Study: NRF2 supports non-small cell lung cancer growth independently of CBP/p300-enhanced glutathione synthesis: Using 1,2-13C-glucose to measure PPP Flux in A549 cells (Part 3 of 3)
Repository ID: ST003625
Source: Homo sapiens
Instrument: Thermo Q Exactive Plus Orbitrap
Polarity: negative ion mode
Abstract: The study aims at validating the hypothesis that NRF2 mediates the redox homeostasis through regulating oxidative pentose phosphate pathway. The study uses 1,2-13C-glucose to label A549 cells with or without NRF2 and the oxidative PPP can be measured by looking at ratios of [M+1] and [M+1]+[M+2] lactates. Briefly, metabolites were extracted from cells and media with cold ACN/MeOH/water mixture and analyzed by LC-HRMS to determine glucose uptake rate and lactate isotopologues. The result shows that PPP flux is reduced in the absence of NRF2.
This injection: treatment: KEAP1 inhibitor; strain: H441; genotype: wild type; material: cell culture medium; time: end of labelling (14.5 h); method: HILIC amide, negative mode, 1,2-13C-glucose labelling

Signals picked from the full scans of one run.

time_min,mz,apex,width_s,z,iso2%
4.44,410.083,3.1e5,14,2,-
4.44,424.081,1.7e5,5,-,-
4.44,115.039,6.0e5,105,1,-
4.44,206.500,3.5e5,3,-,-
4.44,175.503,2.6e5,2,-,-
4.44,96.975,2.5e5,14,-,-
4.44,248.847,1.3e5,12,-,-
4.44,378.720,1.3e5,2,-,-
4.44,184.052,7.2e4,2,-,-
4.44,285.041,7.1e5,5,1,-
4.44,241.051,4.2e5,5,1,-
4.44,202.987,4.0e5,74,-,-
4.44,363.554,3.1e5,7,-,-
4.44,240.870,1.2e5,12,-,-
4.44,183.138,1.1e5,9,-,-
4.45,135.970,3.9e5,39,-,-
4.45,356.551,1.8e5,2,-,-
4.45,297.243,7.3e4,10,-,-
4.45,364.070,2.0e5,7,-,-
4.45,197.060,1.2e5,6,-,-
4.45,202.026,1.1e5,4,-,-
4.45,330.051,1.1e5,3,-,-
4.45,378.386,8.8e4,10,-,-
4.45,216.900,7.1e4,20,-,-
4.46,125.899,3.1e5,8,-,-
4.46,339.904,1.7e5,88,-,-
4.46,212.995,1.5e5,3,-,-
4.46,364.057,1.3e5,8,-,-
4.46,371.728,1.1e5,3,3,-
4.46,66.017,1.0e5,5,-,-
4.46,105.954,7.0e4,16,-,-
4.46,96.968,1.1e6,2,-,-
4.46,167.877,3.5e5,56,-,-
4.46,343.059,2.3e5,7,-,-
4.46,156.981,1.1e5,7,-,-
4.46,121.023,1.1e5,3,-,-
4.46,238.870,9.2e4,6,-,-
4.46,165.515,8.4e4,6,-,-
4.46,298.060,8.3e4,2,-,-
4.46,234.872,7.4e4,13,-,-
4.47,88.987,2.9e5,17,-,-
4.47,110.024,8.6e4,6,-,-
4.47,212.979,9.8e5,65,-,-
4.47,310.036,2.9e5,21,-,-
4.47,184.009,1.1e5,3,-,-
4.47,424.582,9.8e4,6,-,-
4.47,190.883,8.1e4,8,-,-
4.48,376.556,9.8e4,5,-,-
4.48,157.993,7.9e4,3,-,-
4.48,142.517,1.1e6,4,-,-
4.48,121.024,8.1e4,5,-,-
4.48,346.260,8.0e4,11,-,-
4.49,355.557,2.3e5,5,-,-
4.49,82.040,7.3e4,11,-,-
4.49,144.065,7.2e4,4,-,-
4.49,334.939,7.1e4,5,-,-
4.49,557.593,7.1e4,6,-,-
4.49,375.553,8.5e5,7,2,-
4.49,417.073,4.8e5,17,1,-
4.49,730.132,1.6e5,5,-,-
4.49,248.960,1.5e5,11,-,-
4.49,343.561,1.4e5,6,-,-
4.49,68.013,1.2e5,11,-,-
4.49,114.018,1.0e5,10,-,-
4.49,320.572,7.9e4,3,-,-
4.49,343.069,9.1e4,7,-,-
4.49,162.893,7.1e4,8,-,-
4.50,116.933,4.0e5,6,-,-
4.50,154.994,9.8e4,2,-,-
4.50,557.091,9.4e4,5,-,-
4.50,164.020,8.2e4,6,-,-
4.50,174.933,7.7e4,46,-,-
4.50,242.706,2.4e5,5,3,-
4.50,284.056,1.6e5,9,-,-
4.50,420.092,7.6e4,8,-,-
4.51,416.748,1.1e5,1,-,-
4.51,369.726,9.2e4,7,-,-
4.52,141.010,1.8e5,13,-,-
4.52,85.003,8.6e4,9,-,-
4.52,116.887,8.3e4,11,-,-
4.52,565.113,7.6e4,2,-,-
4.52,143.020,1.9e5,2,-,-
4.52,342.567,1.8e5,6,-,-
4.52,141.011,1.5e5,4,-,-
4.52,248.963,1.5e5,6,-,-
4.52,237.871,7.8e4,16,-,-
4.52,133.923,7.4e4,8,-,-
4.53,356.049,4.1e5,18,-,-
4.53,256.236,1.4e5,44,-,-
4.53,203.023,1.3e5,28,-,-
4.53,573.606,7.5e4,5,-,-
4.53,197.048,7.5e4,8,-,-
4.53,169.877,3.0e5,28,-,-
4.53,178.972,2.6e5,20,-,-
4.53,376.406,1.7e5,5,3,-
4.53,343.046,1.4e5,11,-,-
4.53,260.976,7.2e4,10,-,-
4.53,371.058,3.4e5,12,3,-
4.53,121.040,9.8e4,7,-,-
4.54,364.549,1.8e5,7,-,-
4.54,180.006,1.2e5,3,-,-
4.55,419.089,1.9e5,14,-,-
4.55,361.020,1.6e5,5,-,-
4.55,381.734,1.4e5,4,-,-
4.55,128.034,9.6e4,39,-,-
4.55,132.922,3.7e5,63,-,-
4.55,137.035,9.7e4,11,-,-
4.55,154.939,7.5e4,10,-,-
4.55,178.842,7.1e4,8,-,-
4.56,416.748,1.5e5,4,-,-
4.57,372.068,1.5e5,7,2,-
4.57,371.727,1.5e5,2,-,-
4.57,125.899,2.7e5,2,-,-
4.57,416.413,1.4e5,5,-,-
4.58,125.042,7.2e5,28,-,-
4.58,127.896,1.5e5,98,-,-
4.58,171.873,1.2e5,15,-,-
4.58,423.740,7.7e4,2,-,-
4.58,130.991,2.3e5,16,-,-
4.58,254.959,2.3e5,59,-,-
4.58,407.416,1.3e5,6,-,-
4.58,249.100,1.1e5,19,-,-
4.58,255.196,8.1e4,50,-,-
4.58,155.064,7.8e4,3,-,-
4.59,364.046,4.1e5,9,-,-
4.59,141.070,1.4e5,15,-,-
4.59,370.731,9.0e4,13,-,-
4.59,224.989,8.8e4,5,-,-
4.59,298.060,8.7e4,29,-,-
4.59,253.217,7.1e4,13,-,-
4.59,101.060,1.1e5,38,-,-
4.60,91.030,7.2e4,16,-,-
4.60,125.899,2.6e5,1,-,-
4.61,116.933,4.1e5,3,-,-
4.61,140.963,1.2e5,2,-,-
4.61,155.007,9.4e4,5,-,-
4.62,544.102,7.5e4,4,-,-
4.62,125.899,2.2e5,1,-,-
4.62,169.123,7.2e4,18,-,-
4.62,143.020,1.5e5,7,-,-
4.63,384.730,9.7e4,4,-,-
4.63,387.036,7.9e4,5,-,-
4.63,244.692,7.8e4,7,-,-
4.63,255.686,7.0e4,3,-,-
4.63,127.000,4.9e5,22,-,-
4.63,228.704,1.8e5,8,-,-
4.63,248.960,1.3e5,1,-,-
4.63,573.105,1.2e5,11,-,-
4.63,121.040,9.4e4,8,-,-
4.63,189.040,9.4e4,38,-,-
4.63,116.923,7.6e4,6,-,-
4.64,311.020,4.2e5,26,-,-
4.64,237.364,2.3e5,6,-,-
4.64,295.018,1.8e5,2,-,-
4.64,343.561,1.6e5,3,-,-
4.64,255.079,7.0e4,8,-,-
4.64,213.707,1.5e5,5,-,-
4.64,110.024,7.1e4,7,-,-
4.65,125.899,2.6e5,1,-,-
4.65,199.043,8.3e4,8,-,-
4.65,148.906,8.0e4,24,-,-
4.65,376.045,9.4e5,7,-,-
4.65,250.361,6.8e5,9,3,-
4.65,277.075,1.5e5,3,-,-
4.65,143.915,1.1e5,19,-,-
4.65,269.026,1.1e5,4,-,-
4.65,295.353,8.7e4,5,-,-
4.65,184.714,7.9e4,4,-,-
4.65,573.607,7.6e4,3,-,-
4.65,357.052,7.3e4,3,-,-
4.66,103.002,1.6e5,39,-,-
4.66,60.001,1.4e5,1,-,-
4.66,116.887,8.8e4,4,-,-
4.66,371.727,8.2e4,4,-,-
4.66,576.596,7.2e4,10,-,-
4.66,234.958,7.1e4,6,-,-
4.66,154.939,7.1e4,4,-,-
4.66,61.972,2.0e5,3,-,-
4.66,61.989,1.6e5,1,-,-
4.66,407.082,1.5e5,4,-,-
4.66,321.064,1.4e5,10,2,-
4.66,209.040,1.2e5,6,-,-
4.66,731.115,9.0e4,6,-,-
4.66,140.963,9.0e4,4,-,-
4.66,169.086,7.5e4,5,-,-
4.67,376.734,9.0e5,9,-,-
4.67,237.030,6.0e5,6,-,-
4.67,376.547,3.9e5,8,2,-
4.67,273.883,3.1e5,55,-,-
4.67,222.366,1.1e5,5,-,-
4.67,269.361,9.7e4,3,-,-
4.67,158.988,8.3e4,9,-,-
4.67,267.030,8.2e4,8,-,-
4.67,244.036,7.1e4,5,-,-
4.67,377.403,2.7e5,4,-,-
4.67,125.899,2.6e5,2,-,-
4.67,384.396,1.6e5,7,-,-
4.67,282.299,1.2e5,3,-,-
4.67,342.567,8.3e4,5,-,-
4.68,146.965,1.1e6,3,-,-
4.68,565.605,3.5e5,6,2,-
4.68,184.380,2.0e5,6,-,-
4.68,244.357,1.7e5,4,-,-
4.68,155.063,8.9e4,10,-,-
4.68,364.057,8.6e4,5,-,-
4.68,141.011,8.3e4,5,-,-
4.68,377.069,5.3e5,8,-,-
4.68,210.900,1.2e5,38,-,-
4.68,347.044,1.0e5,2,-,-
4.68,169.992,8.7e4,11,-,-
4.69,116.933,4.2e5,6,-,-
4.69,141.021,1.1e5,6,-,-
4.69,290.894,7.3e4,10,-,-
4.69,362.733,1.4e5,14,-,-
4.69,358.944,7.9e4,11,-,-
4.70,228.370,3.2e5,7,-,-
4.70,125.899,2.5e5,3,-,-
4.70,166.022,2.2e5,78,-,-
4.70,384.061,2.1e5,11,-,-
4.70,217.106,7.9e4,23,-,-
4.70,115.920,1.5e5,41,-,-
4.70,85.028,1.2e5,3,-,-
4.71,373.061,1.2e5,3,-,-
4.71,312.023,9.0e4,18,-,-
4.71,378.564,8.8e4,12,-,-
4.71,368.058,9.3e4,7,-,-
4.71,244.036,8.0e4,3,-,-
4.71,114.933,6.0e5,23,-,-
4.71,217.011,1.5e5,3,-,-
4.71,248.987,1.3e5,5,-,-
4.72,142.016,1.0e6,9,-,-
4.72,372.559,2.6e5,4,1,-
4.72,274.881,1.5e5,42,-,-
4.72,137.026,9.3e4,26,-,-
4.72,121.040,9.0e4,9,-,-
4.72,78.958,5.7e5,48,-,-
4.72,140.985,2.2e5,100,-,-
4.72,376.390,9.4e4,10,-,-
4.73,365.063,2.7e5,4,-,-
4.73,125.899,3.2e5,3,-,-
4.73,99.924,1.5e5,26,-,-
4.74,184.937,8.7e4,9,-,-
4.74,105.954,7.3e4,39,-,-
4.74,350.861,2.6e5,11,-,-
4.74,248.960,1.2e5,8,-,-
4.74,248.963,1.1e5,7,-,-
4.74,116.923,8.4e4,6,-,-
4.74,253.217,7.8e4,12,-,-
4.75,270.889,1.1e5,8,-,-
4.75,100.003,1.1e5,27,-,-
4.75,195.905,1.1e6,65,-,-
4.75,175.001,8.2e4,21,-,-
4.75,346.260,1.0e5,12,-,-
4.75,401.078,7.1e4,3,-,-
4.76,337.906,3.9e5,91,-,-
4.76,130.930,8.6e4,4,-,-
4.76,248.844,9.2e4,3,-,-
4.76,154.938,7.4e4,7,-,-
4.76,273.891,7.1e4,19,-,-
4.76,573.106,7.0e4,3,-,-
4.77,114.935,9.4e5,25,-,-
4.77,198.983,9.4e4,28,-,-
4.77,391.717,8.3e4,2,-,-
4.77,185.081,8.2e4,4,-,-
4.77,94.979,1.1e6,25,-,-
4.77,125.899,2.8e5,7,-,-
4.77,141.022,9.0e4,5,-,-
4.77,136.891,8.1e4,37,-,-
4.78,143.020,1.2e5,14,-,-
4.78,196.909,1.0e5,16,-,-
4.78,155.063,8.8e4,6,-,-
4.78,505.088,8.1e4,9,-,-
4.79,288.542,8.5e4,6,-,-
4.79,61.032,7.1e4,17,-,-
4.79,246.936,7.1e4,19,-,-
4.80,362.399,1.8e5,4,3,-
4.80,371.728,7.3e4,2,-,-
4.80,174.946,4.6e5,75,-,-
4.80,385.058,1.8e5,6,-,-
4.80,382.066,1.5e5,6,-,-
4.80,248.849,8.6e4,3,-,-
4.80,384.389,4.7e5,17,-,-
4.80,248.987,1.2e5,3,-,-
4.82,288.040,3.1e5,5,-,-
4.82,382.401,1.0e5,7,-,-
4.82,505.422,9.9e4,6,-,-
4.82,116.968,9.7e4,16,-,-
4.82,112.954,4.9e5,75,-,-
4.82,141.070,8.6e4,4,-,-
4.82,283.788,8.6e4,2,-,-
4.82,577.088,7.8e4,8,-,-
4.83,351.860,7.8e4,28,-,-
4.83,105.018,7.7e4,3,-,-
4.83,267.233,7.1e4,2,-,-
4.83,378.814,1.0e5,14,-,-
4.84,282.545,3.8e5,10,-,-
4.84,567.100,1.1e5,6,-,-
4.84,276.941,1.0e5,4,-,-
4.84,228.704,7.9e4,2,-,-
4.85,424.081,7.4e4,6,-,-
4.85,384.724,3.4e5,14,-,-
4.85,510.763,1.2e5,13,-,-
4.85,283.538,9.7e4,3,-,-
4.86,566.096,3.7e5,5,2,-
4.86,282.796,2.6e5,8,-,-
4.86,382.820,1.4e5,2,-,-
4.86,96.008,7.4e4,15,-,-
4.86,511.431,7.2e4,3,-,-
4.87,391.717,1.0e5,4,-,-
4.87,248.845,9.8e4,5,-,-
4.88,125.899,2.4e5,3,-,-
4.88,209.934,1.4e5,58,-,-
4.88,120.021,5.5e5,5,-,-
4.88,116.933,4.6e5,6,-,-
4.88,277.074,7.5e4,4,-,-
4.88,283.788,7.1e4,2,-,-
4.89,122.023,7.2e4,5,-,-
4.89,347.736,8.0e4,3,-,-
4.90,142.016,5.4e5,11,-,-
4.90,266.079,7.0e4,3,-,-
4.90,125.899,2.9e5,1,-,-
4.90,169.877,2.4e5,18,-,-
4.91,171.957,7.1e4,47,-,-
4.91,385.058,1.6e5,5,-,-
4.92,271.547,1.0e5,2,-,-
4.92,141.070,8.0e4,6,-,-
4.92,392.051,7.7e4,6,-,-
4.92,228.705,7.3e4,7,-,-
4.92,66.017,7.2e4,16,-,-
4.92,60.031,1.6e5,5,-,-
4.92,249.099,9.7e4,4,-,-
4.92,155.063,8.9e4,6,-,-
4.92,116.968,8.8e4,6,-,-
4.92,217.106,7.1e4,7,-,-
4.92,288.291,2.3e5,11,-,-
4.92,187.097,7.3e4,24,-,-
4.93,288.909,1.5e5,40,-,-
4.93,339.327,7.6e4,28,-,-
4.94,334.939,7.0e4,37,-,-
4.94,94.979,1.1e6,13,-,-
4.94,377.731,5.0e5,18,-,-
4.94,283.046,1.4e5,2,-,-
4.94,124.990,9.3e4,42,-,-
4.95,376.390,7.3e4,4,-,-
4.95,315.928,1.7e5,65,-,-
4.95,248.960,1.2e5,24,-,-
4.95,407.082,9.2e4,7,-,-
4.96,250.981,2.3e5,59,-,-
4.96,379.065,9.2e4,2,-,-
4.96,125.899,2.7e5,4,-,-
4.96,116.933,4.4e5,4,-,-
4.96,248.986,1.2e5,4,-,-
4.96,248.846,9.0e4,6,-,-
4.97,116.886,9.5e4,30,-,-
4.97,116.923,8.3e4,9,-,-
4.97,141.010,7.4e4,20,-,-
4.98,134.894,2.4e5,60,-,-
4.98,325.184,1.4e5,64,-,-
4.98,132.867,1.3e5,60,-,-
4.99,339.327,8.0e4,5,-,-
5.00,125.899,2.3e5,2,-,-
5.00,62.003,2.3e5,3,-,-
5.00,249.102,8.8e4,3,-,-
5.00,120.021,4.7e5,3,-,-
5.00,293.536,7.1e4,2,-,-
5.00,146.965,7.1e5,9,-,-
5.00,118.926,3.5e5,80,-,-
5.01,76.969,1.3e5,37,-,-
5.01,365.064,1.1e5,5,-,-
5.01,284.920,9.3e4,20,-,-
5.02,116.933,4.5e5,4,-,-
5.02,378.065,1.6e5,6,-,-
5.02,99.924,1.5e5,11,-,-
5.02,233.924,1.3e5,44,-,-
5.02,407.081,7.4e4,4,-,-
5.02,196.903,3.0e5,52,-,-
5.02,60.031,1.6e5,6,-,-
5.02,370.869,1.0e5,2,-,-
5.02,116.968,8.3e4,6,-,-
5.02,288.542,7.8e4,6,-,-
5.02,155.063,7.7e4,7,-,-
5.02,141.070,7.0e4,7,-,-
5.03,313.931,1.2e6,79,-,-
5.03,208.934,1.2e6,68,-,-
5.03,236.953,9.9e5,83,-,-
5.03,286.912,3.0e5,54,-,-
5.03,125.899,2.7e5,2,-,-
5.03,288.291,1.6e5,3,-,-
5.03,248.963,1.0e5,4,-,-
5.03,239.201,7.3e4,38,-,-
5.03,192.911,4.0e5,62,-,-
5.03,133.013,2.4e5,57,-,-
5.03,388.561,1.3e5,3,-,-
5.04,120.021,4.3e5,5,-,-
5.04,125.042,3.5e5,6,-,-
5.04,391.908,2.3e5,69,-,-
5.04,382.820,1.0e5,3,-,-
5.04,154.996,7.3e4,9,-,-
5.04,271.798,9.9e4,3,-,-
5.05,125.899,2.9e5,1,-,-
